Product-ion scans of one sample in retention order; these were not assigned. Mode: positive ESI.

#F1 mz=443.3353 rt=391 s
109.0630 0.055
189.1229 0.083
223.0254 0.055
227.1310 0.058
231.0106 0.052
239.0158 0.072
257.9586 0.063
264.9301 0.055
272.9589 0.052
286.0201 0.072
348.9909 0.066
360.2151 0.091
368.9196 0.058
399.2397 0.066
412.6742 0.069
419.2441 0.088
441.2021 0.055
443.3368 1.000

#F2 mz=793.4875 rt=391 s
89.0562 0.071
133.0715 0.067
135.0065 0.067
158.9871 0.064
240.1568 0.079
381.1352 0.091
409.9060 0.076
466.9730 0.069
536.5454 0.064
546.5078 0.069
568.9343 0.071
700.9437 0.089
747.4864 0.291
748.4856 0.108
749.5117 0.108
789.5598 0.150
790.5924 0.101
793.4971 1.000

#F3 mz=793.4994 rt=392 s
173.0766 0.066
177.1130 0.088
184.0738 0.199
292.0405 0.091
323.8286 0.066
366.8738 0.073
465.2414 0.085
494.3715 0.079
511.3333 0.073
561.3000 0.066
588.8442 0.073
664.8840 0.085
690.4694 0.098
747.4991 0.268
789.5281 0.126
789.5857 0.101
790.5657 0.132
793.4904 1.000

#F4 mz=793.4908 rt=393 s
177.1143 0.066
178.0966 0.081
184.0734 0.061
191.0163 0.063
253.1447 0.071
352.8630 0.076
469.3283 0.073
470.4360 0.068
479.8643 0.071
533.2488 0.089
646.6614 0.058
654.7766 0.061
747.4152 0.058
747.4969 0.263
748.2409 0.063
789.5379 0.114
791.5217 0.063
793.4917 1.000

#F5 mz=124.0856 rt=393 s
83.0634 0.022
84.9611 0.023
119.0311 0.026
124.0872 1.000

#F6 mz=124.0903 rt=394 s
83.0622 0.046
84.0559 0.050
95.0469 0.023
124.0866 1.000

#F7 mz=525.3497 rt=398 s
88.0441 0.068
106.0257 0.047
106.0495 0.122
157.1088 0.057
159.1366 0.054
215.1546 0.162
216.1515 0.052
233.1700 0.086
287.1678 0.062
290.9138 0.052
295.1890 0.051
327.1959 0.078
339.2907 0.064
341.3066 0.238
421.2686 0.122
447.2917 0.076
509.4114 0.073
525.3543 1.000

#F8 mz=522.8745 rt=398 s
89.0451 0.426
101.0735 0.426
125.0008 0.443
137.0952 0.394
167.0141 0.410
173.0292 0.771
175.1363 0.394
177.1148 0.836
184.0736 0.459
215.1459 0.443
291.2248 0.541
341.3081 1.000
348.3521 0.426
452.9922 0.508
456.3097 0.410
482.8749 0.459
490.2137 0.443
509.4076 0.656

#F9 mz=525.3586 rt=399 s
81.0323 0.077
106.0481 0.058
115.0763 0.061
117.0926 0.071
186.1304 0.052
197.0577 0.049
262.9243 0.081
273.1807 0.065
337.1083 0.107
339.2591 0.047
339.2870 0.053
341.3036 0.216
342.3143 0.059
385.9402 0.044
388.9837 0.047
490.8351 0.050
509.4078 0.095
525.3529 1.000

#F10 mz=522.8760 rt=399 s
89.0556 0.575
98.9857 0.553
117.0897 0.809
133.0887 0.575
137.1393 0.575
184.0584 0.617
233.1738 0.681
273.1959 0.596
291.2137 0.532
337.1095 1.000
339.2880 0.915
341.3107 0.532
343.1485 0.702
408.9643 0.532
424.2104 0.766
447.2822 0.724
477.3229 0.617
509.4063 0.511

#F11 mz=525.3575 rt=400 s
88.0407 0.075
106.0527 0.061
155.0202 0.070
173.0201 0.070
175.1354 0.086
184.0738 0.110
273.1156 0.072
339.2873 0.100
341.3044 0.382
342.3165 0.161
421.2624 0.060
487.3263 0.072
501.3985 0.061
508.2989 0.074
509.4098 0.096
522.3388 0.079
523.2509 0.074
525.3514 1.000

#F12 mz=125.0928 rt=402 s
83.0602 1.000
84.9572 0.905
116.9740 0.952

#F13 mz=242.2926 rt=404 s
138.0538 0.758
145.0950 0.666
147.0993 0.848
200.9911 1.000
219.1346 0.727
226.1794 0.758

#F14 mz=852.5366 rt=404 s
126.0946 0.138
135.0037 0.133
204.0862 0.174
205.0776 0.133
289.0252 0.138
361.3650 0.143
366.1354 0.260
372.9791 0.153
400.2561 0.163
444.9262 0.138
503.9513 0.143
650.6572 0.143
765.8052 0.163
782.0184 0.153
805.4079 0.138
805.5255 0.520
806.5252 0.260
852.5415 1.000

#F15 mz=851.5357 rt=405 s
87.0500 0.047
164.9332 0.051
200.9454 0.056
204.0905 0.117
234.0490 0.063
267.8751 0.040
348.2903 0.041
366.1374 0.060
548.2951 0.057
575.5098 0.041
703.2467 0.040
805.5255 0.158
806.5062 0.040
807.5382 0.070
847.2743 0.040
847.5734 0.075
848.5952 0.075
851.5367 1.000

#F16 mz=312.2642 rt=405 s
105.0329 0.294
123.0805 0.382
124.0954 0.382
149.0585 1.000
183.0658 0.265
228.9735 0.397
244.9045 0.250
247.2465 0.294
251.1296 0.382
252.8849 0.265
254.1364 0.353
270.2770 0.279
288.9668 0.309
295.2336 0.250

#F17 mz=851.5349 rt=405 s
87.0455 0.038
126.0573 0.110
204.0922 0.037
292.1738 0.036
326.9005 0.051
338.1519 0.045
367.1468 0.051
408.9513 0.048
574.7949 0.039
793.0092 0.048
805.4919 0.047
805.5457 0.074
806.5230 0.046
806.5642 0.070
810.6918 0.038
848.5713 0.056
848.6102 0.045
851.5356 1.000

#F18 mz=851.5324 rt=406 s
87.0453 0.112
120.9846 0.115
169.0282 0.093
204.0852 0.164
301.1461 0.093
367.1336 0.100
544.4938 0.093
748.4874 0.119
753.3484 0.130
757.6683 0.130
758.3931 0.097
778.2585 0.100
798.4257 0.093
805.5458 0.093
806.5315 0.119
807.5338 0.141
848.6337 0.097
851.5424 1.000

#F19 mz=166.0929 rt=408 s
80.9476 0.066
84.0430 0.087
84.9629 0.116
102.9695 0.074
124.0636 0.063
124.0878 1.000
125.0683 0.042
125.0833 0.050
137.1058 0.082
138.0564 0.066
143.9969 0.074
149.0187 0.063
151.0074 0.084
166.0966 0.863

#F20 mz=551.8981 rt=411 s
88.0368 0.661
117.0921 1.000
175.1330 0.571
186.1185 0.786
215.1437 0.714
233.1718 0.696
253.0183 0.411
254.9615 0.393
270.7118 0.428
274.1899 0.518
331.2047 0.536
349.2529 0.464
395.7441 0.464
432.7922 0.428
466.3040 0.643
473.4402 0.447
509.0054 0.571
525.3543 0.643

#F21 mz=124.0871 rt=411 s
83.0591 0.034
124.0879 1.000

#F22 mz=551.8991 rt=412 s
99.0877 0.617
117.0918 1.000
155.0108 0.511
162.9441 0.511
170.0366 0.745
173.9814 0.511
175.1313 0.915
186.1287 0.532
253.1317 0.724
271.1597 0.596
274.1770 0.638
302.2134 0.617
313.2016 0.553
386.9869 0.511
508.0244 0.745
543.3788 0.681
543.8835 0.681
549.4487 0.511

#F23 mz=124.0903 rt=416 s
83.0624 0.036
84.9593 0.014
124.0876 1.000

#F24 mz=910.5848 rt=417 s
87.0378 0.077
95.0468 0.087
181.1922 0.087
207.9980 0.090
225.0230 0.077
246.0300 0.087
309.0850 0.093
395.2687 0.080
492.8473 0.077
519.2929 0.109
662.3345 0.080
718.9004 0.087
737.4763 0.084
806.9927 0.084
819.5819 0.084
863.5844 0.228
906.6273 0.129
910.5826 1.000

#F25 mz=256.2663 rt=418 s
77.0397 0.018
80.9502 0.045
85.0311 0.030
102.0940 0.028
123.1134 0.026
133.0716 0.022
135.1203 0.034
162.1165 0.058
171.9990 0.022
179.1017 0.021
186.1627 0.038
216.1576 0.030
219.2120 0.023
237.1192 0.019
247.0353 0.017
250.9421 0.020
256.2658 1.000

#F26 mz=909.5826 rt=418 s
87.0443 0.100
118.0899 0.052
151.0186 0.067
211.0472 0.058
311.1773 0.056
382.9852 0.050
421.2148 0.050
515.3152 0.056
531.3161 0.093
556.9158 0.063
783.0256 0.056
863.5690 0.109
864.5847 0.156
875.2803 0.065
877.0518 0.059
905.6287 0.087
906.6353 0.098
909.5782 1.000

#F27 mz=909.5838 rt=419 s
87.0445 0.079
123.0418 0.040
183.0375 0.051
193.9917 0.036
206.9969 0.045
249.0674 0.042
257.2508 0.045
283.0220 0.043
299.1382 0.040
323.2769 0.053
349.0888 0.045
524.9033 0.045
774.8916 0.043
805.0046 0.043
863.5688 0.048
864.5875 0.067
905.6296 0.111
909.5856 1.000

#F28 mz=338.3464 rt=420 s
83.0869 0.121
96.9071 0.086
101.0681 0.082
114.0914 0.086
121.1077 0.108
128.9579 0.091
146.0386 0.108
149.0642 0.108
151.0938 0.086
153.0936 0.190
186.9971 0.099
211.0612 0.116
219.1432 0.078
279.1202 0.121
283.1568 0.125
323.1594 0.112
336.6920 0.082
338.3446 1.000

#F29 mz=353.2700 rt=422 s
79.0198 0.102
99.0661 0.144
113.0809 0.076
168.0766 0.078
184.0749 0.146
213.1665 0.102
215.9962 0.081
239.0775 0.060
271.1671 0.060
313.2908 0.068
315.3018 0.060
331.3095 0.078
332.2721 0.063
332.3076 0.065
335.1314 0.055
349.3161 0.060
351.2101 0.128
353.2716 1.000

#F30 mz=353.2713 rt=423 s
104.1077 0.066
107.0440 0.083
109.0379 0.056
113.1338 0.096
131.0895 0.139
159.1244 0.083
184.0755 0.079
219.0647 0.083
233.0244 0.056
288.9333 0.099
312.8809 0.076
313.2892 0.089
331.2885 0.136
332.3080 0.070
333.0911 0.093
334.1512 0.079
351.1891 0.060
353.2719 1.000

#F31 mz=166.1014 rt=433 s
81.0441 0.080
102.9737 0.066
111.0456 0.074
121.0916 0.069
124.0874 1.000
125.0691 0.089
125.0893 0.106
149.0840 0.051
166.1001 0.980

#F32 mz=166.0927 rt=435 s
81.0423 0.066
85.0415 0.042
102.9725 0.038
107.0604 0.064
109.0078 0.057
109.0666 0.042
122.0837 0.068
123.9793 0.080
124.0891 1.000
125.0652 0.059
125.0824 0.108
126.0773 0.052
143.9963 0.047
148.0887 0.217
149.0016 0.068
149.0866 0.059
150.0556 0.054

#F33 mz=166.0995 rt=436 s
84.9628 0.037
107.0622 0.035
124.0867 1.000
125.0742 0.043
125.0908 0.112
148.0908 0.117
166.0991 0.734

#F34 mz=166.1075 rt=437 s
83.0582 0.036
107.0659 0.026
108.0662 0.040
122.0647 0.043
124.0490 0.045
124.0678 0.065
124.0878 1.000
125.0742 0.052
125.0931 0.138
148.0820 0.058
149.0241 0.037
149.1072 0.049
162.0138 0.024

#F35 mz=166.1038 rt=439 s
81.0433 0.089
83.0578 0.054
106.0414 0.056
120.0696 0.046
124.0891 1.000
125.0908 0.081
133.0723 0.048
148.0877 0.141
149.0707 0.040
150.0696 0.046

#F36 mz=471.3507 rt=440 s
138.9097 0.380
151.0758 0.560
178.0250 0.520
183.0805 0.360
251.0456 0.440
256.1196 0.540
266.8961 0.660
280.0615 0.860
286.9605 0.360
322.8765 0.420
364.9984 0.480
372.7773 0.400
383.9109 0.480
425.3164 0.600
427.2879 0.360
468.3235 1.000
468.5403 0.480
469.3209 0.380

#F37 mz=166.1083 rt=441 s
84.9624 0.072
98.0790 0.078
107.0615 0.061
124.0149 0.095
124.0554 0.078
124.0884 1.000
125.0846 0.061
135.0503 0.052
148.0862 0.052
149.0690 0.130

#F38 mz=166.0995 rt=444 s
80.9479 0.038
81.0416 0.130
115.9658 0.025
120.0837 0.029
124.0874 0.714
125.0894 0.136
126.0696 0.037
148.0299 0.053
148.1068 0.035
150.1049 0.031
151.0135 0.035
166.0988 1.000

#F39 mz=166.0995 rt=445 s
84.0475 0.028
84.9581 0.025
121.0914 0.029
122.0954 0.023
124.0890 0.642
125.0465 0.038
125.0712 0.110
125.0867 0.166
148.0933 0.029
149.0699 0.029
149.0976 0.037
150.0685 0.040
151.0151 0.031
166.0995 1.000

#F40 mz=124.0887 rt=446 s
81.0314 0.005
83.0615 0.019
107.0603 0.013
124.0880 1.000

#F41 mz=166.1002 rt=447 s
84.0462 0.053
85.0471 0.041
123.0670 0.030
124.0873 0.333
125.0845 0.078
148.0887 0.118
149.0612 0.032
166.1009 1.000

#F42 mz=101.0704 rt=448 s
83.0873 0.079
101.0715 1.000

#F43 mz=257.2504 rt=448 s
81.0699 0.093
85.1035 0.102
89.0594 0.111
97.1054 0.055
103.0763 0.102
117.0906 0.146
131.1074 0.069
143.1168 0.071
153.9674 0.073
157.0801 0.071
157.1244 0.060
164.0838 0.051
172.9857 0.058
196.2169 0.049
201.1832 0.053
226.1174 0.071
240.2703 0.060
257.2504 1.000

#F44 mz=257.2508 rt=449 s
81.0699 0.043
83.0854 0.048
87.0461 0.048
87.0846 0.087
89.0610 0.046
95.0893 0.059
97.1023 0.098
103.0767 0.117
109.0975 0.115
115.0812 0.041
135.1169 0.045
143.1120 0.043
149.1378 0.065
191.1628 0.050
215.1200 0.058
216.1247 0.076
233.2180 0.048
257.2521 1.000

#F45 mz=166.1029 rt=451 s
83.0616 0.039
85.0399 0.063
107.0499 0.039
107.0670 0.048
111.0834 0.029
124.0889 0.996
138.1081 0.053
148.0904 0.042
149.0724 0.037
150.0701 0.039
150.0880 0.033
151.0143 0.070
166.0997 1.000

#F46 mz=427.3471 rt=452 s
83.0900 0.092
179.0689 0.076
183.2318 0.073
214.0257 0.076
226.9601 0.238
233.0040 0.066
264.9241 0.059
281.9640 0.063
286.1089 0.096
296.9544 0.079
309.1351 0.076
315.0383 0.066
365.2889 0.063
424.5013 0.066
425.1113 0.079
425.2861 0.069
425.3350 0.059
427.3487 1.000

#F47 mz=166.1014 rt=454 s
81.0213 0.039
81.0435 0.035
82.0287 0.039
85.0410 0.029
107.0634 0.042
124.0899 1.000
125.0735 0.024
125.0970 0.035
148.0936 0.042
151.0136 0.026
166.1007 0.850

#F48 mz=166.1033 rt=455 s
84.0463 0.032
94.0729 0.040
124.0879 0.950
125.0763 0.062
126.0732 0.029
138.9927 0.032
148.0881 0.070
149.0831 0.022
150.0552 0.036
166.0995 1.000

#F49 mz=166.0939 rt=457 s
81.0437 0.053
124.0890 1.000
125.0805 0.059
148.0897 0.119

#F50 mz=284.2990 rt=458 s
80.9529 0.042
85.1031 0.042
106.9510 0.046
115.0742 0.037
116.1111 0.032
124.0657 0.036
144.1340 0.043
158.1648 0.032
195.0948 0.039
200.2040 0.063
207.1682 0.027
222.1161 0.046
227.1270 0.035
247.2434 0.035
254.9856 0.030
265.2596 0.026
284.2993 1.000

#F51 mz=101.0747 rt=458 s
88.0193 0.038
94.9467 0.063
99.0090 0.051
101.0716 1.000

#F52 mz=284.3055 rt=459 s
80.0448 0.737
123.0820 1.000
125.0855 0.737
133.0677 0.710
141.0912 0.631
149.1323 0.631
153.1333 0.816
165.1646 0.421
174.9783 0.763
244.8828 0.842
249.2541 0.605
259.9060 0.447
264.8536 0.631

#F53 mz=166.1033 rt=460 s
83.0630 0.105
84.0481 0.028
84.0638 0.025
107.0602 0.030
108.0605 0.041
124.0892 1.000
125.0802 0.155
148.0935 0.065
151.0103 0.030
166.0999 0.963

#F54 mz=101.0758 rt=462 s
83.0851 0.218
87.0211 0.104
90.0018 0.068
101.0725 1.000

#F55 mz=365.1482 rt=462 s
80.9450 0.107
87.0448 0.050
90.9785 0.071
158.9659 0.196
163.1527 0.053
168.0444 0.077
170.0337 0.065
226.9598 0.071
235.9709 0.074
252.8473 0.080
264.0931 0.077
289.0890 0.077
363.1631 0.122
363.2895 0.059
365.1434 1.000

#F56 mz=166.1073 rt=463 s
123.0772 0.053
123.8297 0.030
124.0895 1.000
124.9563 0.030
125.0741 0.140
125.0979 0.041
148.0878 0.174
151.0165 0.076

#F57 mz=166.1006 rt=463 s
80.9492 0.021
81.0412 0.050
107.0619 0.054
124.0887 0.567
125.0725 0.053
125.0896 0.053
139.0996 0.025
140.0836 0.027
148.0798 0.030
149.0900 0.022
163.0121 0.022
166.0998 1.000

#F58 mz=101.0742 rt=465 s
100.0746 0.079
100.1134 0.177
100.8968 0.072
101.0727 1.000
101.1071 0.055

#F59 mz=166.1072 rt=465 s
105.0343 0.039
107.0607 0.037
123.0808 0.042
124.0895 1.000
125.0716 0.048
126.0996 0.035
147.0968 0.042
148.0939 0.083

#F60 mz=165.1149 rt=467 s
81.0451 0.153
84.0430 0.056
107.0530 0.150
123.0938 0.118
124.0891 1.000
148.0901 0.181
165.1169 0.780

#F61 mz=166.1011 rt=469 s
80.9519 0.051
84.0507 0.069
85.0437 0.057
107.0602 0.112
123.0180 0.065
123.0940 0.051
124.0881 1.000
125.0350 0.061
125.0854 0.122
126.0892 0.041
137.0724 0.039
137.1160 0.073
148.0885 0.116
149.0887 0.055
151.0166 0.061
164.0838 0.032
166.1003 0.748

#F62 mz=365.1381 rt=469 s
133.0915 0.891
149.0227 0.676
152.0098 0.621
158.9658 1.000
181.0934 0.730
216.9251 0.676
225.0807 0.676
226.9501 0.486
245.0300 0.595
252.1137 0.730
253.9729 0.486
297.1575 0.540
305.2408 0.676
319.2278 0.648
340.9006 0.621
345.0889 0.486
363.1743 0.595
363.2780 0.811

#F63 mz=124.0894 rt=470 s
79.8685 0.006
83.0635 0.009
124.0886 1.000

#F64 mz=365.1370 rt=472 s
107.0707 0.053
132.9880 0.059
149.0214 0.048
158.9671 0.107
160.0024 0.050
178.0112 0.048
179.0928 0.048
184.8937 0.103
226.9512 0.046
237.1118 0.064
250.8850 0.057
252.8815 0.068
305.0813 0.050
321.3426 0.059
363.1099 0.057
363.1694 0.129
363.2060 0.070
365.1414 1.000

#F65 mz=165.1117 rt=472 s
81.0427 0.041
123.0924 0.063
124.0892 1.000
125.0725 0.218
126.0804 0.056
148.0902 0.167

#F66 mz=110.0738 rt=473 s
87.0069 0.318
88.0064 0.430
97.0134 1.000
106.0183 0.579
108.0681 0.159
110.0752 0.897

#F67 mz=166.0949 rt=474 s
84.0465 0.099
98.0840 0.079
107.0618 0.058
120.0848 0.058
123.0466 0.052
124.0443 0.099
124.0886 1.000
125.0832 0.101
137.1126 0.054
148.0917 0.077
149.0868 0.062

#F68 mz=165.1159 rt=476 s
83.0645 0.066
84.0464 0.075
107.0610 0.069
124.0891 1.000
125.0752 0.111
147.1368 0.047
148.0917 0.183
148.1827 0.047
165.1159 0.540

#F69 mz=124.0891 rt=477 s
83.0611 0.026
84.0434 0.008
107.0597 0.005
124.0889 1.000

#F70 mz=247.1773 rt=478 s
124.0690 0.083
124.0890 1.000
126.1046 0.051
133.9763 0.067
136.0530 0.092
148.0981 0.070
150.1172 0.076
153.0591 0.070
163.9634 0.083
165.1129 0.073
169.1025 0.054
174.0643 0.080
189.1191 0.057
202.1030 0.051
205.0588 0.067
206.1301 0.061
207.1522 0.061

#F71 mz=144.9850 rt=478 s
85.0411 0.086
86.0388 0.043
121.9399 0.046
121.9684 1.000
122.9676 0.126
123.9550 0.048
129.0329 0.067
131.9628 0.113

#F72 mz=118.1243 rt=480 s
94.9441 0.312
118.1232 1.000

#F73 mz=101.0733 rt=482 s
90.0034 0.068
101.0722 1.000

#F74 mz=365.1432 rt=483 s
90.9756 0.052
108.0139 0.074
109.1028 0.052
149.0250 0.052
158.9659 0.052
185.0214 0.065
191.0145 0.052
220.8688 0.065
221.1490 0.063
226.9482 0.098
229.0049 0.059
231.1004 0.059
279.1104 0.065
290.1467 0.070
305.1476 0.070
338.7555 0.054
349.1613 0.057
365.1454 1.000

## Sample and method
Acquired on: impact
Method: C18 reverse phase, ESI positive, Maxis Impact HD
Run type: blank
Project: Malawi Legume Study
